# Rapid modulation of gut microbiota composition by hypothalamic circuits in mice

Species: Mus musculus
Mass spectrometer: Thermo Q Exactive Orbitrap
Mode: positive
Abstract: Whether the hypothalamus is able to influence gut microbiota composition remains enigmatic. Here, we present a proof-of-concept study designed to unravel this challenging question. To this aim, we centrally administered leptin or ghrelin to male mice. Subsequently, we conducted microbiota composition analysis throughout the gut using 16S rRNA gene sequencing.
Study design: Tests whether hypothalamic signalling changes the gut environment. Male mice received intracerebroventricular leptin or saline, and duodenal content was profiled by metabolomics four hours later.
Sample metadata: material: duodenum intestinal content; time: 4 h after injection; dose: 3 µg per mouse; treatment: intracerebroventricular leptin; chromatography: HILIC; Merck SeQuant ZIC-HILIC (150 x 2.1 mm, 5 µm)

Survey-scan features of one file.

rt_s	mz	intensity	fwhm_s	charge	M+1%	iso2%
222	647.3388	1.3e5	19	1	33	-
222	533.3251	1.3e5	45	-	-	-
222	690.5056	1.1e5	39	1	46	-
222	168.0654	1.1e5	55	-	-	-
222	103.9551	9.8e4	26	-	-	-
222	120.0654	7.8e4	156	-	-	-
222	110.0600	7.1e4	16	-	-	-
222	131.0161	6.8e4	10	-	-	-
222	427.2546	6.7e4	29	-	-	-
222	399.2234	5.5e4	16	-	-	-
222	186.1488	4.6e4	13	-	-	-
222	166.0804	3.6e4	179	-	-	-
222	111.0917	3.4e4	65	-	-	-
225	221.1104	1.1e6	10	1	11	-
225	125.0960	7.2e5	19	1	10	-
225	306.1113	4.5e5	19	1	10	-
225	152.0497	3.1e5	19	-	-	-
225	234.0792	2.0e5	13	-	-	-
225	289.2270	1.9e5	10	-	-	-
225	144.1746	1.6e5	13	-	-	-
225	387.2231	1.6e5	29	1	20	-
225	401.2390	1.4e5	19	-	-	-
225	194.1175	1.3e5	26	-	-	-
225	412.3569	9.6e4	16	-	-	-
225	415.2540	8.2e4	20	-	-	-
225	470.2966	7.2e4	29	-	-	-
225	154.0610	5.1e4	23	-	-	-
225	393.2227	3.6e4	16	-	-	-
225	193.1699	3.3e4	20	-	-	-
228	182.1902	1.4e6	13	-	-	-
228	430.4039	1.1e6	13	1	31	-
228	446.2239	3.2e5	19	1	23	-
228	212.1279	2.9e5	16	1	13	-
228	498.3242	8.7e4	19	-	-	-
228	377.3237	3.8e4	111	-	-	-
232	118.0861	7.0e5	29	-	-	-
232	102.0913	6.2e5	71	-	-	-
232	416.3880	4.6e5	13	-	-	-
232	286.1756	2.9e5	16	-	-	-
232	402.1978	1.7e5	16	1	35	-
232	172.2058	1.5e5	10	-	-	-
232	316.1861	1.0e5	23	-	-	-
232	419.2243	6.4e4	13	-	-	-
232	463.2519	5.8e4	26	-	-	-
232	369.2139	5.4e4	23	-	-	-
232	388.3053	5.1e4	16	-	-	-
232	456.2809	4.6e4	29	-	-	-
232	196.1331	3.9e4	39	-	-	-
232	484.2994	3.6e4	52	-	-	-
235	175.1262	1.6e6	13	-	-	-
235	464.2820	9.7e5	58	1	29	4
235	60.0446	4.2e5	26	-	-	-
235	326.2068	2.7e5	16	1	18	-
235	83.0802	2.2e5	29	-	-	-
235	182.1538	1.6e5	13	-	-	-
235	517.3703	1.4e5	45	1	24	-
235	349.2479	1.1e5	16	-	-	-
235	718.5371	1.1e5	39	1	48	-
235	316.1498	9.2e4	19	-	-	-
235	497.3035	5.9e4	32	-	-	-
235	415.2180	4.7e4	16	-	-	-
235	343.2582	4.5e4	19	-	-	-
235	95.0633	4.5e4	39	-	-	-
235	179.1541	4.4e4	19	-	-	-
238	226.1224	8.3e5	10	-	-	-
238	372.3466	6.2e5	19	1	23	-
238	155.1541	3.7e5	13	-	-	-
238	72.0808	2.8e5	13	-	-	-
238	371.1920	1.7e5	19	-	-	-
238	196.1079	1.1e5	16	-	-	-
238	442.2657	1.1e5	26	1	18	-
238	440.2498	9.8e4	26	-	-	-
238	403.1639	7.9e4	16	-	-	-
238	329.2429	6.9e4	26	-	-	-
238	587.3395	5.7e4	13	-	-	-
238	211.1075	4.2e4	23	-	-	-
238	522.2861	4.0e4	52	-	-	-
238	444.2443	3.2e4	32	-	-	-
241	122.0963	1.3e6	13	-	-	-
241	212.1180	7.1e5	13	1	12	-
241	545.2927	1.5e5	19	1	32	-
241	562.3181	9.4e4	13	-	-	-
241	402.3572	8.9e4	16	-	-	-
241	414.2340	6.5e4	19	-	-	-
245	186.2215	2.9e5	23	1	10	-
245	180.1381	2.8e5	16	-	-	-
245	222.1850	2.3e5	16	1	19	-
245	83.0807	1.7e5	16	-	-	-
245	315.2636	9.8e4	10	-	-	-
245	142.1591	6.3e4	16	-	-	-
245	580.2416	4.4e4	23	-	-	-
245	526.2639	4.3e4	16	-	-	-
245	384.1859	3.4e4	19	-	-	-
248	227.1387	5.9e5	19	1	13	5
248	126.0549	7.8e4	19	-	-	-
248	128.1433	7.6e4	13	-	-	-
248	129.3309	6.1e4	49	-	-	-
248	601.3189	6.0e4	19	-	-	-
251	444.3832	6.1e5	13	1	35	-
251	60.0447	3.6e5	16	-	-	-
251	72.0808	3.1e5	16	-	-	-
251	240.1955	2.3e5	13	-	-	-
251	104.0528	1.4e5	13	-	-	-
251	162.1276	1.3e5	13	-	-	-
251	208.1695	1.2e5	13	-	-	-
251	301.2481	9.3e4	19	-	-	-
251	534.3568	7.7e4	29	-	-	-
251	298.1756	5.2e4	23	-	-	-
251	329.1814	4.7e4	16	-	-	-
251	359.1922	4.3e4	13	-	-	-
251	107.0603	4.2e4	215	-	-	-
251	346.1966	3.6e4	13	-	-	-
254	312.1913	3.8e5	16	1	19	-
254	375.1868	2.2e5	13	1	15	-
254	326.1090	1.8e5	13	-	-	-
254	414.3360	1.4e5	10	-	-	-
254	442.3675	1.4e5	16	-	-	-
254	517.3620	1.3e5	39	-	-	-
254	496.3266	7.4e4	13	-	-	-
254	387.1869	6.4e4	16	-	-	-
254	392.2136	5.4e4	13	-	-	-
254	165.1385	5.2e4	26	-	-	-
254	215.1387	4.9e4	32	-	-	-
254	230.2475	4.8e4	16	-	-	-
254	188.1281	4.3e4	29	-	-	-
254	139.1230	3.8e4	23	-	-	-
254	184.1331	3.1e4	32	-	-	-
258	158.0997	2.3e5	13	-	-	-
258	261.1077	2.2e5	16	1	12	-
258	430.3675	2.1e5	13	1	33	-
258	83.0810	2.0e5	19	-	-	-
258	320.1599	1.9e5	16	-	-	-
258	226.1435	1.2e5	16	-	-	-
258	106.0525	7.0e4	52	-	-	-
258	195.1491	5.5e4	26	-	-	-
258	472.2760	5.4e4	32	-	-	-
258	324.2893	5.0e4	32	-	-	-
261	136.0617	1.7e6	16	-	-	-
261	160.1695	9.5e5	13	-	-	-
261	196.1695	6.3e5	13	-	-	-
261	150.1276	3.6e5	13	-	-	-
261	767.3995	2.8e5	16	1	42	-
261	67.0418	2.6e5	13	-	-	-
261	219.0974	1.9e5	20	-	-	-
261	173.1072	1.0e5	13	-	-	-
261	526.2863	6.3e4	49	-	-	-
261	148.0603	6.1e4	26	-	-	-
261	201.0869	5.3e4	16	-	-	-
261	86.0235	3.8e4	225	-	-	-
264	168.1381	8.5e5	13	-	-	-
264	372.3466	6.9e5	16	1	28	-
264	446.3987	4.8e5	13	1	31	-
264	781.3791	2.8e5	13	-	-	-
264	269.1006	2.6e5	16	-	-	-
264	312.1297	2.3e5	16	-	-	-
264	136.1120	1.2e5	29	-	-	-
264	151.1229	1.2e5	16	-	-	-
264	531.3419	1.0e5	16	-	-	-
264	174.1024	7.4e4	16	-	-	-
264	428.3518	5.5e4	16	-	-	-
264	180.0877	5.3e4	16	-	-	-
264	166.0722	5.0e4	16	-	-	-
264	132.8256	4.6e4	16	-	-	-
264	244.1286	4.1e4	23	-	-	-
267	176.1643	1.3e6	10	-	-	-
267	138.0426	9.3e5	13	-	-	-
267	160.1331	7.2e5	13	-	-	-
267	84.0573	5.9e5	46	1	7	-
267	182.1538	5.7e5	13	-	-	-
267	496.2717	4.9e5	23	1	31	-
267	514.2831	3.8e5	23	1	31	-
267	123.0996	1.8e5	16	-	-	-
267	373.2074	1.2e5	52	-	-	-
267	342.2998	1.2e5	42	-	-	-
267	92.0025	9.4e4	33	-	-	-
267	183.0915	9.4e4	13	-	-	-
267	293.1856	8.5e4	10	-	-	-
267	190.1336	8.0e4	13	-	-	-
267	347.1347	5.3e4	19	-	-	-
267	615.3161	4.5e4	16	-	-	-
267	83.0729	3.4e4	39	-	-	-
271	137.0402	1.6e6	16	-	-	-
271	137.0370	2.8e5	10	-	-	-
271	432.3827	1.2e5	13	-	-	-
271	155.0814	1.1e5	29	-	-	-
271	125.1073	4.6e4	26	-	-	-
271	126.1276	4.5e4	49	-	-	-
274	178.0722	1.1e6	13	1	7	-
274	118.0861	7.3e5	32	-	-	-
274	72.0808	3.7e5	16	-	-	-
274	119.0351	1.7e5	13	-	-	-
274	786.3583	1.1e5	13	-	-	-
274	575.3711	1.0e5	13	-	-	-
274	136.0377	7.6e4	13	-	-	-
274	616.3167	6.1e4	13	-	-	-
274	238.1434	4.8e4	26	-	-	-
274	135.0663	4.5e4	16	-	-	-
277	137.0511	1.6e6	16	-	-	-
277	137.0500	1.0e6	13	-	-	-
277	137.0524	8.4e5	20	-	-	-
277	386.3622	7.8e5	19	1	28	-
277	137.0890	5.8e5	13	-	-	-
277	79.0291	4.7e5	82	-	-	-
277	634.3267	4.3e5	16	1	37	-
277	573.3562	3.7e5	16	1	33	-
277	272.1599	3.5e5	16	1	11	-
277	154.0720	3.3e5	16	-	-	-
277	137.0561	3.3e5	13	-	-	-
277	67.0418	3.2e5	39	-	-	-
277	513.2991	2.9e5	13	1	25	-
277	259.2012	2.7e5	29	1	15	-
277	83.0803	2.1e5	33	-	-	-
277	632.3099	2.1e5	13	-	-	-
277	156.1383	1.8e5	16	-	-	-
277	556.3296	1.7e5	13	1	41	-
277	401.2390	1.1e5	33	-	-	-
277	290.1339	1.1e5	23	-	-	-
277	330.2996	9.1e4	13	-	-	-
277	478.2616	8.9e4	16	-	-	-
277	160.0617	8.3e4	13	-	-	-
277	167.0895	4.8e4	88	-	-	-
277	170.1537	4.6e4	42	-	-	-
277	462.2662	4.4e4	19	-	-	-
277	384.3468	3.9e4	23	-	-	-
277	360.1646	3.4e4	33	-	-	-
277	112.0869	3.2e4	104	-	-	-
280	151.0613	1.2e6	62	-	-	-
280	387.2233	2.5e5	16	1	21	-
280	792.5748	2.3e5	16	1	47	-
280	885.5708	1.5e5	13	-	-	-
280	356.3153	1.3e5	42	1	23	-
280	794.5885	1.2e5	20	1	51	-
280	159.0277	8.3e4	16	-	-	-
280	343.1970	7.7e4	49	-	-	-
280	282.2787	6.9e4	68	-	-	-
280	205.0969	6.2e4	16	-	-	-
280	397.2439	6.0e4	13	-	-	-
280	144.1384	5.4e4	26	-	-	-
280	518.2812	5.1e4	16	-	-	-
280	140.1068	4.3e4	42	-	-	-
280	144.1746	3.8e4	75	-	-	-
280	153.0657	3.5e4	46	-	-	-
280	282.1193	3.1e4	23	-	-	-
284	766.5585	1.2e6	20	1	45	10
284	194.1538	9.5e5	20	1	10	-
284	764.5428	4.2e5	16	1	50	-
284	214.1799	2.7e5	20	-	-	-
284	369.2126	2.0e5	26	-	-	-
284	331.0952	1.8e5	33	1	17	-
284	577.5190	8.0e4	20	-	-	-
284	203.1778	7.3e4	20	-	-	-
284	129.1021	6.9e4	72	-	-	-
284	372.2853	4.9e4	20	-	-	-
284	432.2084	4.8e4	20	-	-	-
284	513.2665	4.7e4	23	-	-	-
284	415.2004	4.7e4	16	-	-	-
284	182.0811	3.9e4	42	-	-	-
287	300.2892	2.7e5	42	1	19	-
287	267.0971	6.4e4	13	-	-	-
287	276.1007	3.6e4	16	-	-	-
287	124.0869	3.4e4	26	-	-	-
287	270.1696	3.2e4	13	-	-	-
290	180.1018	1.3e6	17	1	10	-
290	172.0603	4.9e5	20	-	-	-
290	138.0912	3.4e5	26	1	8	-
290	171.0763	2.2e5	20	-	-	-
290	120.0807	2.2e5	23	-	-	-
290	236.1642	1.8e5	20	-	-	-
290	129.0657	1.6e5	26	-	-	-
290	243.1700	1.5e5	23	-	-	-
290	147.0764	8.2e4	23	-	-	-
290	573.2698	6.5e4	16	-	-	-
290	526.2646	6.0e4	23	-	-	-
290	211.0687	5.4e4	13	-	-	-
290	105.9534	4.2e4	91	-	-	-
293	130.0498	1.5e6	20	1	5	-
293	96.0636	3.8e5	124	-	-	-
293	390.3207	3.5e5	20	1	29	-
293	88.0756	3.4e5	39	-	-	-
293	146.1539	3.3e5	20	-	-	-
293	503.2453	7.9e4	13	-	-	-
293	302.1706	6.8e4	23	-	-	-
293	123.0854	6.6e4	62	-	-	-
293	334.1604	6.3e4	17	-	-	-
293	143.0814	5.7e4	42	-	-	-
293	336.1913	5.5e4	16	-	-	-
293	83.0681	5.1e4	78	-	-	-
293	444.2446	4.9e4	23	-	-	-
293	676.3653	4.6e4	13	-	-	-
293	122.0844	4.6e4	101	-	-	-
293	188.0916	4.4e4	33	-	-	-
293	190.0840	3.9e4	13	-	-	-
293	145.1084	3.3e4	30	-	-	-
293	769.5618	3.1e4	20	-	-	-
297	130.1590	1.6e6	23	-	-	-
297	84.0807	1.4e6	257	-	-	-
297	100.0756	1.3e6	33	-	-	-
297	146.9802	1.2e6	23	-	-	-
297	132.1018	1.2e6	85	-	-	-
297	151.0613	1.2e6	33	-	-	-
297	118.0862	8.2e5	39	-	-	-
297	286.3100	7.2e5	16	1	18	-
297	82.0481	6.6e5	59	-	-	-
297	166.1225	5.7e5	13	1	12	9
297	220.1000	5.3e5	16	1	8	-
297	512.4669	5.0e5	13	-	-	-
297	72.0808	3.8e5	23	-	-	-
297	247.1285	3.0e5	16	-	-	-
297	206.0844	3.0e5	16	-	-	-
297	229.1180	2.4e5	16	-	-	-
297	543.3133	2.4e5	16	1	30	-
297	180.1381	2.3e5	20	-	-	-
297	168.0654	2.2e5	20	-	-	-
297	333.2166	2.1e5	36	1	25	-
297	371.2283	2.0e5	16	-	-	-
297	589.3511	2.0e5	23	1	31	-
297	185.1072	1.9e5	16	-	-	-
297	361.1710	1.9e5	16	-	-	-
297	409.2439	1.8e5	16	-	-	-
297	144.0654	1.6e5	29	-	-	-
297	334.2370	1.5e5	13	-	-	-
297	176.1181	1.5e5	20	-	-	-
297	291.1004	1.4e5	16	-	-	-
297	190.1072	1.3e5	20	-	-	-
297	274.1393	1.1e5	13	-	-	-
297	103.9551	1.0e5	26	-	-	-
297	258.1445	1.0e5	23	-	-	-
297	184.0603	9.2e4	16	-	-	-
297	470.2603	8.7e4	13	-	-	-
297	484.2762	8.2e4	13	-	-	-
297	405.1974	7.5e4	13	-	-	-
297	423.2334	7.3e4	10	-	-	-
297	419.2132	7.3e4	17	-	-	-
297	498.3240	7.0e4	26	-	-	-
297	269.1492	6.8e4	13	-	-	-
297	170.0810	6.4e4	10	-	-	-
297	332.1444	5.8e4	16	-	-	-
297	520.2726	5.5e4	16	-	-	-
297	572.3247	5.2e4	20	-	-	-
297	423.2594	5.1e4	10	-	-	-
297	428.2497	5.1e4	26	-	-	-
297	95.0635	5.0e4	26	-	-	-
297	150.0549	4.9e4	20	-	-	-
297	158.0963	4.9e4	124	-	-	-
297	111.0553	4.7e4	62	-	-	-
297	293.1854	4.5e4	16	-	-	-
297	231.1701	4.3e4	23	-	-	-
297	144.1014	4.2e4	36	-	-	-
297	287.2323	4.1e4	23	-	-	-
297	232.1176	3.9e4	20	-	-	-
297	115.0631	3.8e4	111	-	-	-
297	208.1332	3.8e4	13	-	-	-
297	415.2182	3.7e4	23	-	-	-
297	211.1077	3.6e4	16	-	-	-
297	185.0920	3.2e4	29	-	-	-
297	157.0970	3.0e4	78	-	-	-
300	208.0637	3.4e5	13	-	-	-
300	60.0810	1.8e5	104	-	-	-
300	277.1543	1.5e5	16	-	-	-
300	141.1134	1.1e5	39	-	-	-
300	361.1536	8.0e4	13	-	-	-
300	284.2945	7.4e4	23	-	-	-
300	274.1469	7.0e4	16	-	-	-
300	610.3555	6.6e4	13	-	-	-
300	892.4354	5.8e4	13	-	-	-
300	438.3572	4.9e4	23	-	-	-
300	164.1069	4.8e4	39	-	-	-
300	344.1448	4.6e4	13	-	-	-
300	251.1849	3.5e4	98	-	-	-
300	223.1439	3.4e4	16	-	-	-
300	76.0757	3.4e4	33	-	-	-
303	456.4047	1.0e6	13	-	-	-
303	156.1018	3.3e4	59	-	-	-
307	450.3573	1.0e6	16	1	30	-
307	245.0765	6.0e5	13	-	-	-
307	113.0344	3.4e5	16	-	-	-
307	150.1276	2.7e5	33	-	-	-
307	440.3726	2.3e5	13	-	-	-
307	777.3946	2.1e5	20	1	41	-
307	293.1128	1.6e5	16	-	-	-
307	541.1957	8.0e4	13	-	-	-
307	210.1235	7.9e4	23	-	-	-
310	414.3211	8.2e5	13	1	25	-
310	102.0913	7.3e5	49	-	-	-
310	685.3580	3.8e5	16	1	40	-
310	196.1695	3.7e5	16	-	-	-
310	154.0376	2.5e5	13	-	-	-
310	668.3318	1.7e5	16	1	66	-
310	257.1128	1.6e5	16	-	-	-
310	139.0613	1.4e5	16	-	-	-
310	110.0348	1.3e5	13	-	-	-
310	127.0865	1.1e5	49	-	-	-
310	154.0245	1.0e5	13	-	-	-
310	108.0574	6.2e4	117	-	-	-
310	201.1134	6.2e4	16	-	-	-
310	96.0573	6.1e4	127	-	-	-
310	239.1486	5.1e4	153	-	-	-
310	151.1229	3.9e4	39	-	-	-
313	85.0274	1.0e6	16	1	4	-
313	414.3572	7.6e5	10	-	-	-
